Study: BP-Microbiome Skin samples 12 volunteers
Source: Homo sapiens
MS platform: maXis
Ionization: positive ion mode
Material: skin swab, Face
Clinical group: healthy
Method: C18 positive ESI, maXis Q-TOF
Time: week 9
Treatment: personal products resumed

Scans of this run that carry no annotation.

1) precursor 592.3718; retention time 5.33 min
strong (>30%): 120.088 145.101 162.020 171.094 173.107 177.122 181.086 208.259 227.124 233.124 249.120 277.206 294.224 294.736 314.161 353.270 383.260 387.244 389.253 393.320 399.234 417.233 455.070 553.077 555.347 557.360 573.406 577.411

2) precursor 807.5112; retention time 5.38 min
strong (>30%): 393.310
medium (5-30%): 268.264 290.245 335.302 394.311
weak (<5%): 317.202 415.219 456.299

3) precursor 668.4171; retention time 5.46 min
strong (>30%): 326.201
medium (5-30%): 183.175 327.204 343.224 365.126
weak (<5%): 144.034 323.162 324.168

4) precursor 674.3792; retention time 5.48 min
strong (>30%): 148.987 331.155
medium (5-30%): 131.902 149.018 164.955 183.141 239.138 275.153 308.967 309.010 332.159 333.157 347.121 350.228 353.136 365.133 366.139 383.135 473.122 489.092 491.131 591.991 639.319 640.328 655.284 656.291 672.314
weak (<5%): 330.213

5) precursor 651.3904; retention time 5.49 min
strong (>30%): 326.199
medium (5-30%): 144.035 168.078 174.100 183.170 183.200 187.149 253.075 253.144 259.141 267.155 273.180 273.233 281.193 282.183 286.144 295.152 302.261 309.208 327.204 328.196 340.299 365.132 375.104 425.254 585.392 585.667 649.371

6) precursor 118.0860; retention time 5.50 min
strong (>30%): 118.086
medium (5-30%): 109.332

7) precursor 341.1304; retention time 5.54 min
strong (>30%): 118.073 123.078 163.080 190.951 219.139 225.231 281.183 308.298 319.106 325.213 341.128
medium (5-30%): 105.030 121.099 136.920 159.114 193.172 205.982 208.957 228.900 240.233 243.174 262.152 279.179 290.123 316.289 323.114 324.760 326.205

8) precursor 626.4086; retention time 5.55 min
strong (>30%): 326.196 327.197 341.144
medium (5-30%): 144.109 174.132 302.095 304.224 314.235 328.251 331.149 333.200 337.102 340.193 340.831 356.183 383.140 391.992 395.309 452.225 457.117 477.063 532.831 552.264 568.329 571.390 573.267 609.330 623.450

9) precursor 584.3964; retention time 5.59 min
strong (>30%): 284.189 285.191
medium (5-30%): 113.064 118.085 120.961 163.110 183.103 192.146 201.169 209.081 223.115 225.148 227.165 241.151 267.168 283.688 284.245 301.214 341.136 353.237 363.211 383.206 472.771 542.271 548.292 552.335 568.357 582.386

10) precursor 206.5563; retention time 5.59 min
strong (>30%): 105.034 106.036 160.987 195.053 197.046 204.051
medium (5-30%): 81.035 178.989 197.015

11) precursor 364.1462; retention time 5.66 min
strong (>30%): 90.065 99.081 100.117 115.970 116.965 117.995 123.076 136.922 140.076 154.931 158.963 163.062 177.066 179.980 195.920 203.125 229.997 244.198 251.162 311.258 317.224 328.253 329.214 341.133 364.147
medium (5-30%): 86.922 207.211 359.137

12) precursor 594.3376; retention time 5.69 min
strong (>30%): 311.125 337.106 338.109
medium (5-30%): 91.055 137.099 165.089 167.111 201.129 217.145 227.135 231.135 237.105 252.844 280.054 319.259 325.226 333.193 351.118 352.068 363.215 365.119 405.268 423.285 429.261 557.392 559.318 562.298 591.315

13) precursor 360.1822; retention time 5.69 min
strong (>30%): 97.064 104.068 105.044 107.066 135.114 163.078 164.082 172.945 175.098 187.024 189.118 190.962 211.173 213.104 215.111 261.056 269.118 277.213 333.360 341.127
medium (5-30%): 163.111 165.082 217.136 271.229 277.180 303.212 327.249 343.181

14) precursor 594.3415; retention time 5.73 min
strong (>30%): 85.086 119.047 133.106 137.094 157.121 181.122 213.153 218.107 237.102 275.195 299.055 299.926 311.130 335.214 337.111 337.278 359.134 363.169 385.197 407.237 411.237 430.048 448.736 491.050 535.248 553.358 558.171 561.367

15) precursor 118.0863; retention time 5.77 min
strong (>30%): 118.088
medium (5-30%): 118.031

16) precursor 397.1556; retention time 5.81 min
strong (>30%): 81.069 111.083 121.099 149.057 170.105 175.043 197.098 209.114 229.156 235.132 263.199 265.167 265.238 291.187 300.801 317.204 317.237 318.209 333.167 333.215 362.200 379.146 379.251 379.320 380.138 385.677 395.280 397.155

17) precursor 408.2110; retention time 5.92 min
strong (>30%): 327.251
medium (5-30%): 116.898 129.087 131.091 156.077 163.154 167.085 173.114 177.993 207.142 261.174 263.199 265.180 295.812 298.179 313.211 326.033 327.311 328.254 329.263 336.266 337.240 367.139 371.207 380.987 408.205
weak (<5%): 322.203 345.246

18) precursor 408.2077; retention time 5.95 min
strong (>30%): 327.250
medium (5-30%): 93.069 99.042 99.079 147.126 216.183 243.159 262.874 265.228 288.200 294.187 325.140 328.254 329.203 329.261 338.227 344.187 349.135 352.233 365.138 367.143 374.185 383.132 384.117 385.153 389.270 393.162 406.172

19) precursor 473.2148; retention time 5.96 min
strong (>30%): 473.215
medium (5-30%): 109.067 119.086 133.083 133.106 143.103 145.101 163.151 171.118 213.107 217.072 239.142 261.175 267.032 272.094 287.164 305.209 339.204 354.261 355.179 367.238 393.324 421.324 432.686 440.858 455.312 471.216 471.315

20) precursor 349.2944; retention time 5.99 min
strong (>30%): 119.999 121.062 177.996 195.122 243.161 253.214 254.208 293.168 293.205 295.267 313.235 333.207 340.193
medium (5-30%): 89.057 118.094 231.255 291.102 296.969 297.778 330.203

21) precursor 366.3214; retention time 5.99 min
strong (>30%): 140.078 151.100 193.100 222.954 224.134 243.175 248.206 249.090 253.173 259.168 261.171 286.131 287.192 289.219 297.106 297.205 305.195 306.214 326.094 333.150 333.251 345.660 345.715 349.295
medium (5-30%): 288.189 308.304 327.154 349.202

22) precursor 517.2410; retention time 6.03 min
strong (>30%): 517.243
medium (5-30%): 110.074 209.161 254.205 257.247 268.199 277.213 279.233 293.229 295.115 301.263 302.150 314.123 325.219 332.095 355.239 374.193 377.241 380.068 385.221 385.248 388.877 397.287 410.165 437.346 467.211 498.501 507.489

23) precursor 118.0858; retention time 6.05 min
strong (>30%): 118.086
medium (5-30%): 112.068

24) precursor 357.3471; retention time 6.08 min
strong (>30%): 163.074 296.297 297.300 357.346
medium (5-30%): 123.113 140.064 151.113 189.107 200.060 205.153 223.870 228.116 233.043 239.241 269.244 288.933 294.873 295.187 295.836 296.120 296.250 298.303 299.248 303.870 332.211 347.196 355.147 355.295

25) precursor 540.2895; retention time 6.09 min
strong (>30%): 459.329 460.330
medium (5-30%): 85.064 109.106 111.079 133.097 142.942 167.111 171.087 187.160 195.133 218.157 227.891 279.173 299.203 307.199 318.702 343.151 372.979 383.175 387.249 407.693 413.106 462.343 507.373 510.041 525.346 537.334

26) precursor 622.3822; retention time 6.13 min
strong (>30%): 243.232 525.402 542.425 543.425
medium (5-30%): 89.061 95.080 97.107 113.134 135.107 159.119 177.111 191.144 199.208 219.139 245.137 271.166 283.096 287.263 293.212 295.228 341.081 365.139 371.227 479.494 541.988 544.437 545.428 620.314

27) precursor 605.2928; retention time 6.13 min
strong (>30%): 605.294
medium (5-30%): 151.117 219.183 227.126 228.131 234.100 239.090 242.143 249.118 261.181 293.216 361.175 364.698 405.216 443.186 447.852 453.282 485.344 486.340 501.323 525.400 526.403 535.441 541.327 559.360 569.326 571.390 603.321

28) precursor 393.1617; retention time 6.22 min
strong (>30%): 303.183 375.149 393.163
medium (5-30%): 95.084 97.066 99.040 122.112 149.029 159.101 239.158 251.194 259.158 267.167 268.177 285.169 286.185 287.208 292.063 297.250 304.184 307.262 321.155 321.200 352.173 357.303 366.191 375.205 377.194

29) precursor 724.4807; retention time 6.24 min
strong (>30%): 354.230
medium (5-30%): 133.088 211.204 224.075 228.122 243.146 251.714 293.172 308.196 337.193 338.227 355.229 365.133 381.103 381.162 383.109 385.701 411.302 422.079 459.283 465.357 521.285 556.332 630.484 676.446 711.349 721.412 722.444

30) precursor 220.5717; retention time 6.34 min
strong (>30%): 105.032 197.016 209.065 211.066 215.030 218.071
medium (5-30%): 105.936 163.073 179.005 212.988 219.015

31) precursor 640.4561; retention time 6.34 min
strong (>30%): 312.220
medium (5-30%): 95.086 107.085 136.927 163.078 173.092 177.130 189.178 208.963 209.150 253.113 295.153 298.221 312.276 313.229 319.178 321.184 329.240 331.248 344.179 363.188 366.195 369.180 383.144 461.356 471.341 623.371 633.487

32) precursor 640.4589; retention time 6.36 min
strong (>30%): 312.222
medium (5-30%): 122.107 172.136 191.149 196.948 197.132 213.081 227.144 229.150 264.087 267.236 291.231 303.160 311.145 312.311 313.226 314.215 317.178 329.248 333.262 345.301 355.216 365.131 367.141 406.670 463.296 485.130 558.430

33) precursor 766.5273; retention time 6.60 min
strong (>30%): 119.047 131.066 146.101 168.112 197.126 201.127 228.143 247.202 311.268 347.192 413.199 485.336 556.294 567.315 593.375 688.508 706.370 763.453 764.375 766.529
medium (5-30%): 133.086 177.114 283.023 291.228 300.229 421.316 577.340 764.523

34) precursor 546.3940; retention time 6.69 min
strong (>30%): 123.085 149.093 153.088 159.111 171.112 175.096 177.114 189.156 201.163 204.194 223.213 227.114 233.143 248.209 337.277 368.241 373.292 411.120 450.304 451.317 459.278 483.337 493.370 528.938 529.334 529.381 529.416 530.347

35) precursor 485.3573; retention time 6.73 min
strong (>30%): 86.101 87.048 89.060 99.119 107.083 133.085 153.086 155.097 186.115 195.119 221.142 231.153 243.154 250.189 295.221 301.277 317.709 384.238 392.747 415.306 476.841 477.346 479.322 485.355
medium (5-30%): 102.066 118.084 146.094 477.872

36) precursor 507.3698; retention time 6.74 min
strong (>30%): 84.084 87.040 89.059 117.096 124.083 133.089 134.092 145.105 159.111 171.110 177.112 199.124 201.110 207.025 239.087 293.199 296.195 327.190 335.170 366.229 414.768 498.852
medium (5-30%): 151.107 211.164 254.249 297.250 353.222 430.027

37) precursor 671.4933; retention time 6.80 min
strong (>30%): 97.100 133.086 157.084 177.111 257.246 283.173 319.213 326.241 327.205 346.013 369.405 383.179 387.867 476.322 671.484
medium (5-30%): 99.117 100.119 101.056 117.091 125.131 144.114 159.104 178.115 221.136 255.244 276.152 299.251 471.312

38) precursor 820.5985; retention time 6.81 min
strong (>30%): 119.088 177.113 257.251 820.597
medium (5-30%): 89.061 111.115 129.071 133.086 210.120 219.127 224.212 225.148 283.262 283.304 307.189 309.863 313.225 341.199 369.233 453.084 456.998 545.637 589.310 728.338 747.160 769.478 803.551 817.360

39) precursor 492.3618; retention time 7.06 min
strong (>30%): 89.060 90.065 107.085 114.091 133.087 140.068 177.135 197.124 205.153 221.143 227.210 251.080 265.164 297.260 310.136 311.054 322.050 341.209 369.294 384.733 385.228 413.327 414.329 449.275 480.870 483.861 489.285 492.355

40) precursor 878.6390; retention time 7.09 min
strong (>30%): 89.057 177.113 413.324 878.635
medium (5-30%): 111.117 133.085 164.079 173.131 221.136 253.186 283.183 349.180 353.211 355.220 356.855 369.271 370.357 415.165 465.151 493.339 515.271 516.264 559.929 708.045 811.468 820.101 861.632 863.569

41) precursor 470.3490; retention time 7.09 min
strong (>30%): 89.065 89.072 111.119 131.068 173.131 189.167 195.119 197.090 211.953 243.149 297.233 298.739 326.715 363.022 363.230 373.708 386.283 387.209 391.287 391.342 395.369 413.142 461.840 461.872 462.357 467.400 468.348 468.403

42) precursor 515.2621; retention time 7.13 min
strong (>30%): 515.263
medium (5-30%): 102.060 133.082 175.130 177.111 181.118 186.131 187.149 196.953 238.147 248.291 259.170 275.208 295.241 319.750 325.272 329.257 329.304 329.903 330.904 381.193 391.308 397.205 409.940 436.399 479.337 495.293 495.386

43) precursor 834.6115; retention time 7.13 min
strong (>30%): 89.064 111.117 127.147 131.075 133.087 134.084 135.107 155.139 183.216 200.116 207.108 283.270 289.196 291.289 391.327 398.204 402.249 414.327 447.141 469.336 490.311 493.277 515.261 556.834 575.393 779.541 811.278 834.608

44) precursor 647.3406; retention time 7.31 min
strong (>30%): 647.341
medium (5-30%): 133.088 193.125 237.093 243.143 246.999 279.206 290.136 405.316 412.883 420.247 494.187 513.048 527.389 528.379 541.294 545.377 594.421 631.712 644.512 645.340
weak (<5%): 102.068 171.110 181.158 238.132 287.144 420.019 568.476

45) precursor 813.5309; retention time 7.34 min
strong (>30%): 716.548 717.563
medium (5-30%): 133.085 175.104 177.117 221.131 251.118 265.177 277.177 285.278 295.190 324.867 339.287 361.134 401.216 402.229 409.151 465.296 467.267 503.314 607.418 648.333 700.537 717.482 717.610 742.678 811.493 813.525

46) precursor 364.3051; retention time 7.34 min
strong (>30%): 87.045 145.089 152.101 183.192 193.102 201.150 257.212 302.019 323.218 347.283
medium (5-30%): 90.973 153.096 164.161 184.885 199.035 212.023 342.974 361.217 362.299

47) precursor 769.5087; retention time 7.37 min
strong (>30%): 89.061 133.095 177.118 226.968 252.165 265.178 311.296 329.305 397.249 398.196 435.210 441.222 444.057 449.490 493.388 636.899 672.527 673.534 673.590 675.423 677.474 699.518 717.423
medium (5-30%): 180.097 364.284 375.259 502.856 709.570

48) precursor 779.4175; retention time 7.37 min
strong (>30%): 441.223 659.464 677.470 777.467 779.419
medium (5-30%): 89.061 115.081 125.106 126.945 155.184 177.119 302.161 311.303 336.135 339.292 361.319 402.221 408.967 423.219 443.174 488.327 489.274 503.293 507.194 639.471 665.478 713.558 776.453

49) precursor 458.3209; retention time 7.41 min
strong (>30%): 111.119 133.087 151.099 166.084 177.111 279.007 285.278 349.715 351.202 363.226 443.362 447.322 449.312 450.312
medium (5-30%): 95.018 157.099 173.092 193.202 203.182 210.120 308.224 340.347 413.336 430.291 439.032 439.357 447.848 449.806

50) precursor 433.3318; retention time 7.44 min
strong (>30%): 86.103 89.059 107.071 113.062 124.079 134.090 135.111 166.089 177.115 198.984 221.140 243.155 318.197 318.698 319.213 322.325 329.184 339.285 343.144 367.177 377.214 393.206 397.264 397.320 415.323 422.749 424.825 425.317

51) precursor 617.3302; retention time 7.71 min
strong (>30%): 617.333
medium (5-30%): 205.124 225.162 239.086 243.115 245.125 261.178 279.263 283.263 315.308 318.188 322.261 329.171 329.232 337.179 401.030 513.382 531.855 533.116 535.359 537.441 538.427 549.824 559.027 572.426 572.926 579.458 615.404
